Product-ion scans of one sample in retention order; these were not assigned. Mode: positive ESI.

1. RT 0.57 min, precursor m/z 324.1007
>25%: [146.0597 / 174.0545]
<25%: [120.0810 / 145.0783 / 147.0639 / 166.0865 / 171.0921 / 173.0728 / 214.0988 / 215.0827 / 243.0767 / 244.0851 / 260.1027]

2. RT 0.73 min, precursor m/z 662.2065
>25%: [323.1118 / 362.0839 / 622.0309]
<25%: [185.0423 / 200.0326 / 324.1129 / 363.0893 / 540.0081]

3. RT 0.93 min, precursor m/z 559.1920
>25%: [188.0702 / 205.0969]
<25%: [146.0597 / 189.0740]

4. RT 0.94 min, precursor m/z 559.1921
>25%: [188.0699 / 205.0967]
<25%: [146.0595 / 189.0735 / 206.1002]

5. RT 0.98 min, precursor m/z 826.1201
>25%: [188.0699 / 622.0278]
<25%: [205.0962 / 623.0339]

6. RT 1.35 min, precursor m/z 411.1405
>25%: [146.0591 / 148.0757]
<25%: [133.0478 / 147.0639 / 149.0803]

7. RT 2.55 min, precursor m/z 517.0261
>25%: [160.0750 / 259.0492 / 421.1040]
<25%: [161.0796 / 177.0529 / 261.0530 / 276.0569 / 285.0531 / 301.0461 / 303.0670 / 319.0597 / 337.0691 / 372.9798 / 422.1038]

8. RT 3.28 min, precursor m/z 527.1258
>25%: [162.0372 / 207.0649]
<25%: [163.0404 / 175.0379 / 287.0564 / 361.0227 / 379.0351]

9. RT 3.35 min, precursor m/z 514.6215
>25%: [177.0538 / 287.0529 / 361.0211 / 379.0336]
<25%: [145.0273 / 178.0560 / 219.0177 / 237.0259 / 324.9960 / 343.0114 / 362.0274 / 403.0352 / 413.0750 / 487.0547]

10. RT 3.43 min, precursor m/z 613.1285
>25%: [162.0364]
<25%: [127.0382 / 145.0475 / 159.0273 / 163.0398 / 164.0344 / 204.0450 / 231.0496 / 287.0641 / 410.0904 / 610.1700]

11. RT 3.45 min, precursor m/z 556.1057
>25%: [162.0370]
<25%: [127.0381 / 145.0492 / 159.0283 / 163.0402 / 164.0332 / 231.0499 / 410.0900]

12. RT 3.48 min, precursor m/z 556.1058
>25%: [162.0368]
<25%: [109.0282 / 127.0379 / 145.0490 / 159.0291 / 163.0400 / 231.0499 / 410.0903]

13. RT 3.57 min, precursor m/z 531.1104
>25%: [162.0372]
<25%: [127.0366 / 145.0515 / 159.0272 / 163.0387 / 164.0335 / 231.0479 / 410.0946]

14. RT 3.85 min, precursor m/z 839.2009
>25%: [553.1524 / 839.1993]
<25%: [207.0635 / 208.0663 / 369.1149 / 391.1025 / 471.0890 / 554.1558 / 555.1527]

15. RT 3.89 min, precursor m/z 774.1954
>25%: [207.0646 / 287.0540]
<25%: [127.0368 / 145.0493 / 163.0394 / 175.0373 / 208.0679 / 288.0598 / 369.1150 / 383.0614 / 388.0922 / 425.0754 / 443.0868 / 569.1237]

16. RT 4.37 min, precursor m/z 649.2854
>25%: [341.1498 / 482.2287 / 483.2340 / 508.2076]
<25%: [285.1235 / 303.1343 / 327.1331 / 328.1366 / 333.0607 / 342.1553 / 367.1277 / 368.1379 / 484.2359 / 509.2114]

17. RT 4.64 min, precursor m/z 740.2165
>25%: [207.0646 / 299.0555 / 416.1124]
<25%: [127.0391 / 175.0372 / 208.0685 / 300.0587 / 351.1078 / 369.1183 / 370.1193 / 417.1174]

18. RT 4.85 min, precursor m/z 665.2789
>25%: [622.0285]
<25%: [498.2240 / 499.2263 / 540.0059 / 623.0361]

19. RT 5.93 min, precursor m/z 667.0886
>25%: [622.0279]
<25%: [233.1914 / 623.0381]

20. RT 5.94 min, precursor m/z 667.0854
>25%: [622.0304]
<25%: [540.0013 / 623.0318]

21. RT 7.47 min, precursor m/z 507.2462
>25%: [170.9777 / 507.2463]
<25%: [124.9353 / 227.0049 / 337.2723 / 461.1987 / 479.2153 / 504.3579]

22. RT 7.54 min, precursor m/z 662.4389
>25%: [259.1906 / 306.2801 / 622.0298]
<25%: [260.1919 / 307.2809 / 540.0024]

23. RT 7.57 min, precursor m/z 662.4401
>25%: [259.1913 / 306.2783 / 307.2852 / 622.0273]
<25%: [149.1339 / 228.1924 / 540.0001]

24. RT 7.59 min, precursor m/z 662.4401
>25%: [306.2799 / 622.0263]
<25%: [202.1198 / 228.1977 / 259.1910 / 260.1888 / 307.2841]

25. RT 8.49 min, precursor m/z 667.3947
>25%: [541.3862 / 622.0287 / 667.3940]
<25%: [148.9963 / 389.1702 / 519.4076 / 540.0046 / 542.3928 / 543.3962 / 623.0320]

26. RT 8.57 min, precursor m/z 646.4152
>25%: [519.4046 / 520.4058]
<25%: [107.0864 / 109.1023 / 121.1030 / 135.1184 / 149.1330 / 155.0093 / 183.0387 / 241.1771 / 259.1921 / 261.2242 / 335.2594 / 521.4181]

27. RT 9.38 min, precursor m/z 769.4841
>25%: [195.0024 / 769.4781]
<25%: [184.0727 / 325.2100 / 326.2143 / 467.2461 / 489.2272 / 575.5054 / 576.5108 / 599.5032 / 631.5590]

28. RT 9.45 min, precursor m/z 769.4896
>25%: [195.0017 / 769.4838]
<25%: [184.0741 / 325.2131 / 489.2395 / 575.5050 / 576.5084 / 577.5150 / 597.4857 / 599.5031 / 631.5615 / 767.3201 / 767.4802]

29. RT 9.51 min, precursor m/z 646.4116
>25%: [148.9963 / 519.4033 / 646.4136]
<25%: [149.1332 / 389.1675 / 443.2523 / 497.4216 / 498.4212 / 520.4072 / 521.4163 / 537.4128]

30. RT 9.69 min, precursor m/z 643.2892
>25%: [643.2893]
<25%: [148.9969 / 389.1676 / 497.4208 / 519.3969 / 520.4024]

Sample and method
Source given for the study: food metagenome
Mass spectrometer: maXis
This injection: method: C18 reverse phase UHPLC, ESI positive, Bruker maXis impact HD; material: Collards_raw; food category: food_source_plant; setting: solid material, frozen; extract: ethanol-water (19:1)
Study: GFOP - Food - Beverage - Data set 1
Repository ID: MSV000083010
